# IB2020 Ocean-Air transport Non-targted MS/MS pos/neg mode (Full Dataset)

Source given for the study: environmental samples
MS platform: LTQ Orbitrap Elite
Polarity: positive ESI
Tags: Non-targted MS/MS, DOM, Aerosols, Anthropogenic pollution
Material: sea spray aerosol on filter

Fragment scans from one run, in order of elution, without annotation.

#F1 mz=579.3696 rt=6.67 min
Strong, 30-100%: [579.3695]
Medium, 10-30%: [578.3580]
Weak, 0-10%: [579.2557 579.4474 579.4830 579.5323 579.5807]

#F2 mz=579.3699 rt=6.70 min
Strong, 30-100%: [579.3693]
Medium, 10-30%: [578.3578]
Weak, 0-10%: [579.4454 579.4824 579.5330]

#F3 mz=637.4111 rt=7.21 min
Strong, 30-100%: [637.4109]
Weak, 0-10%: [70.9343]

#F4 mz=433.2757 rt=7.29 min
Strong, 30-100%: [432.2643 433.2751]
Weak, 0-10%: [432.3063 433.3633 433.3810]

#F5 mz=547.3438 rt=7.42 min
Strong, 30-100%: [547.3438]
Weak, 0-10%: [60.9275]

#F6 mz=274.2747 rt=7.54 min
Strong, 30-100%: [274.2734]
Weak, 0-10%: [106.0857 165.0540 166.0573 256.2617]

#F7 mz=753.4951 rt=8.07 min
Strong, 30-100%: [753.4940]
Weak, 0-10%: [83.9439]

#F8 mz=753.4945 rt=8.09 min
Strong, 30-100%: [753.4939]
Weak, 0-10%: [83.9440]

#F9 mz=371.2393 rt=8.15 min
Strong, 30-100%: [371.2407]
Weak, 0-10%: [109.1008 125.0955]

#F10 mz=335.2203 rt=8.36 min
Strong, 30-100%: [335.2172]
Medium, 10-30%: [201.1629]
Weak, 0-10%: [89.0591 93.0693 95.0848 109.1006 121.1007 123.0795 123.1160 133.1010 135.1162 145.1007 149.0951 159.1165 167.1054 199.1479 247.1688 253.1941 271.2046 275.1994 289.1809 289.2161 293.1343 299.1989 307.1350 317.1738 317.2096 317.2456]

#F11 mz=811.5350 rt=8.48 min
Strong, 30-100%: [811.5348]
Weak, 0-10%: [515.8220]

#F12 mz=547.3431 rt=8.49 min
Strong, 30-100%: [547.3428]
Weak, 0-10%: [60.9275]

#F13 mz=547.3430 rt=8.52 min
Strong, 30-100%: [547.3430]
Weak, 0-10%: [60.9276]

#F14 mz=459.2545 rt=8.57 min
Strong, 30-100%: [459.2538]
Weak, 0-10%: [51.0267 51.0291 51.0372 355.2074 413.2496 414.2529]

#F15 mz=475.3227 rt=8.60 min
Strong, 30-100%: [475.3227]
Weak, 0-10%: [52.9252]

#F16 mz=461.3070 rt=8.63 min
Strong, 30-100%: [461.3021]
Weak, 0-10%: [81.0695 83.0852 93.0694 95.0848 107.0848 109.0639 109.1008 121.0999 123.0795 123.1156 135.1158 137.0579 137.0950 149.0944 153.0900 159.1154 163.0729 175.0742 201.1249 221.1135 233.1135 233.1494 235.1291 261.1442 401.2252 417.2551 443.2351]

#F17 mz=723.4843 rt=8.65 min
Strong, 30-100%: [723.4836]
Weak, 0-10%: [722.4597 723.5955 723.6418 723.7111]

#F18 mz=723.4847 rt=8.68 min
Strong, 30-100%: [723.4845]
Weak, 0-10%: [723.3260 723.5961 723.6429 723.7135]

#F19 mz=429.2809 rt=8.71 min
Strong, 30-100%: [429.2806]
Weak, 0-10%: [429.1772 429.2393]

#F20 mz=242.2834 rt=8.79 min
Strong, 30-100%: [242.2834]
Weak, 0-10%: [242.0712 242.1108 242.1537 242.2390 242.2466]

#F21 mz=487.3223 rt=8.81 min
Strong, 30-100%: [487.3230]
Weak, 0-10%: [445.2734]

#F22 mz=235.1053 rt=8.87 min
Strong, 30-100%: [151.0387 235.1055]
Medium, 10-30%: [111.0532]
Weak, 0-10%: [152.0419]

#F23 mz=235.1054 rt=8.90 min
Strong, 30-100%: [151.0387 235.1056]
Medium, 10-30%: [111.0532]

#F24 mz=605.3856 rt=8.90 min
Strong, 30-100%: [605.3845]
Weak, 0-10%: [605.2104 605.5308 605.5588]

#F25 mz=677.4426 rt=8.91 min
Strong, 30-100%: [677.4418]
Weak, 0-10%: [676.4225 677.5406 677.5855 677.6501]

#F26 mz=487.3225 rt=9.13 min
Strong, 30-100%: [487.3224]
Weak, 0-10%: [487.3760 487.4235 487.4482]

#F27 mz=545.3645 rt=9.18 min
Strong, 30-100%: [545.3646]
Weak, 0-10%: [503.3166]

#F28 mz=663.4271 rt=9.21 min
Strong, 30-100%: [663.4266]
Weak, 0-10%: [73.9378]

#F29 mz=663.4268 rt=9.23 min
Strong, 30-100%: [663.4268]
Weak, 0-10%: [73.9367]

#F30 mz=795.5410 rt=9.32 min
Strong, 30-100%: [795.5406]
Weak, 0-10%: [795.6646 795.7231 795.8041]

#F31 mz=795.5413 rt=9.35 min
Strong, 30-100%: [795.5409]
Weak, 0-10%: [795.6648 795.7227 795.8039]

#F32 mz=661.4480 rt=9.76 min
Strong, 30-100%: [661.4476]
Weak, 0-10%: [619.3964]

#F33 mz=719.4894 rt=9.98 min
Strong, 30-100%: [719.4899]
Weak, 0-10%: [79.9436 80.0550 371.1615 372.1652 373.1619 389.1706]

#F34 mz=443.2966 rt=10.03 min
Strong, 30-100%: [443.2902]
Weak, 0-10%: [385.2911]

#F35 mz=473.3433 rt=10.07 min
Strong, 30-100%: [473.3427]
Medium, 10-30%: [473.2842]
Weak, 0-10%: [472.3343 473.4034 473.4427 473.4630]

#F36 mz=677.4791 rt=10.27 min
Strong, 30-100%: [677.4791]
Weak, 0-10%: [677.5777 677.6236 677.6862 677.7489]

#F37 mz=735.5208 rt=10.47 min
Strong, 30-100%: [735.5205]
Weak, 0-10%: [81.9479]

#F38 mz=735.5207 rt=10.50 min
Strong, 30-100%: [735.5201]
Weak, 0-10%: [429.3015]

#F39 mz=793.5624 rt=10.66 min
Strong, 30-100%: [793.5627]
Weak, 0-10%: [270.2636]

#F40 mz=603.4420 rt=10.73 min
Strong, 30-100%: [603.4421]
Weak, 0-10%: [67.0493]

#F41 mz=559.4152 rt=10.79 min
Strong, 30-100%: [559.4153]
Weak, 0-10%: [558.4042 559.4952 559.5237 559.5701]

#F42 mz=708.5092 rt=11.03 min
Strong, 30-100%: [76.0776 88.9975 108.8883 111.9738 151.1861 152.0179 156.0469 162.2058 193.9526 396.3506 587.4020 607.9598 654.1234]

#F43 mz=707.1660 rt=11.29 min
Strong, 30-100%: [61.8873 61.9317 84.9682 98.8642 119.8805 143.0309 144.9933 145.9916 170.0946 190.9906 215.0409 338.1262 364.1281 371.1139 405.4281 434.3703 531.6861 636.4294]

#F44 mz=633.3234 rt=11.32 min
Strong, 30-100%: [633.3229]
Weak, 0-10%: [513.3732 514.3740 553.3694]

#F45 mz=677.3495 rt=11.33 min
Strong, 30-100%: [677.3494]
Weak, 0-10%: [195.0977 211.0932 227.1260 421.2180 422.2190 467.3670 468.3738 489.3520 490.3582 505.3469 506.3483 557.4006 558.3989]

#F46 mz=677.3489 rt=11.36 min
Strong, 30-100%: [677.3500]
Weak, 0-10%: [119.0267 195.0992 211.0943 227.1262 421.2205 489.3556 505.3511 557.3982 558.4028]

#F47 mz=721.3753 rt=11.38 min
Strong, 30-100%: [721.3743]
Weak, 0-10%: [59.0879 62.0782 68.0566 84.0914 98.8634 137.0545 142.0912 176.0790 182.9304 203.7918 211.0937 268.1448 454.6678 461.3693 577.3325 601.4241 602.4232 672.4519]

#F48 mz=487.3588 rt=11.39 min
Strong, 30-100%: [487.3583]
Weak, 0-10%: [54.1510]

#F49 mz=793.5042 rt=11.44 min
Strong, 30-100%: [793.4971]
Medium, 10-30%: [481.2750 535.3207]
Weak, 0-10%: [60.0767 60.9054 60.9228 100.9010 112.0687 123.0405 128.0811 159.8213 173.9469 230.2145 233.8077 244.9336 291.1566 373.9097 475.4982 501.0260 668.5472 681.3662]

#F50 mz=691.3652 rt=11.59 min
Strong, 30-100%: [691.3641]
Weak, 0-10%: [72.8894 76.9293 205.8651 237.1651 254.1250 269.7695 391.4399 527.3406 571.4141 572.4178 663.2882]

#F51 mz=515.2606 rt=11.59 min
Strong, 30-100%: [515.2601]
Weak, 0-10%: [142.9377 149.1321 395.3085 435.3047]
